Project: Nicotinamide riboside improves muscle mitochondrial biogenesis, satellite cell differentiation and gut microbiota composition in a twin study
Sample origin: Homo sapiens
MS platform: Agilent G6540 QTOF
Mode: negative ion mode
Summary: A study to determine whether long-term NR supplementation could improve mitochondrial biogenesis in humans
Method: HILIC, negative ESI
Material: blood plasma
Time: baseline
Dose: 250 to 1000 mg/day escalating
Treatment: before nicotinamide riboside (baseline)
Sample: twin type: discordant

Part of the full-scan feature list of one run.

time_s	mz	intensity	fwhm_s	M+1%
6	378.999	1.3e3	5	-
7	246.983	1.1e3	10	-
7	372.999	1.4e3	3	-
7	468.996	1.3e3	5	-
7	256.986	1.2e3	6	-
7	380.998	1.2e3	6	-
8	638.995	1.1e3	5	-
9	286.994	1.1e3	3	-
10	587.004	1.3e3	6	-
10	590.993	1.2e3	8	-
10	474.992	1.4e3	4	-
10	465.001	1.2e3	5	-
11	857.003	1.1e3	12	-
12	628.998	1.2e3	17	-
12	362.987	1.1e3	5	-
12	572.994	1.4e3	7	-
12	384.998	1.2e3	4	-
12	709.010	1.1e3	5	-
13	420.992	1.4e3	7	-
13	414.996	1.3e3	10	-
13	370.994	1.2e3	4	-
13	438.990	1.2e3	4	-
13	618.996	1.1e3	10	-
13	820.999	1.1e3	10	-
13	847.000	9.8e2	6	-
13	624.996	9.6e2	6	-
14	598.997	1.3e3	13	-
14	342.987	1.3e3	6	-
14	592.998	1.1e3	6	-
15	815.000	9.6e2	7	-
15	348.995	1.2e3	18	-
15	280.992	1.2e3	4	-
15	748.997	1.2e3	4	-
15	859.012	1.1e3	7	-
15	518.992	1.0e3	6	-
15	879.009	9.7e2	5	-
15	947.009	9.1e2	11	-
15	925.008	9.1e2	12	-
16	482.992	1.3e3	9	-
16	917.014	8.9e2	12	-
17	392.992	1.4e3	7	-
17	432.996	1.4e3	15	-
17	450.992	1.3e3	3	-
17	556.992	1.3e3	5	-
17	691.004	1.0e3	13	-
17	673.002	9.9e2	6	-
17	815.009	9.2e2	12	-
17	701.009	1.1e3	10	-
17	590.999	1.1e3	5	-
17	286.989	1.0e3	12	-
18	438.997	1.4e3	3	-
18	370.998	1.4e3	12	-
18	533.002	1.3e3	8	-
18	752.998	1.3e3	10	-
18	746.998	1.1e3	7	-
18	686.998	1.0e3	7	-
18	208.984	9.1e2	6	-
18	272.998	8.8e2	7	-
19	488.994	1.4e3	10	-
19	368.992	1.4e3	4	-
19	248.998	1.1e3	15	-
19	845.008	1.0e3	12	-
19	238.996	8.9e2	7	-
20	366.995	1.3e3	14	-
20	679.008	1.2e3	9	-
20	710.995	1.0e3	6	-
20	446.990	1.4e3	6	-
20	476.993	1.2e3	15	-
21	613.005	1.1e3	5	-
21	692.998	9.7e2	6	-
21	909.015	9.4e2	4	-
21	336.996	1.3e3	4	-
21	230.992	1.1e3	10	-
21	721.002	1.0e3	13	-
21	236.980	1.0e3	15	-
21	833.002	9.8e2	7	-
21	755.009	8.9e2	6	-
22	296.993	1.2e3	6	-
22	623.004	9.6e2	4	-
23	502.988	1.3e3	5	-
23	765.005	1.1e3	18	-
23	616.995	1.3e3	4	-
23	328.992	9.4e2	6	-
24	340.995	1.3e3	6	-
24	1397.275	1.3e3	2	-
24	492.993	1.1e3	7	-
26	296.997	1.4e3	12	-
26	328.999	1.4e3	4	-
26	773.007	1.3e3	4	-
26	849.000	1.0e3	7	-
26	797.009	9.9e2	2	-
27	192.991	1.4e3	11	-
27	240.991	1.4e3	17	-
27	608.997	1.4e3	12	-
27	542.997	1.4e3	39	-
27	647.003	1.4e3	32	-
27	691.001	1.4e3	34	-
27	813.009	1.3e3	11	-
27	190.993	1.3e3	7	-
27	769.012	1.3e3	6	-
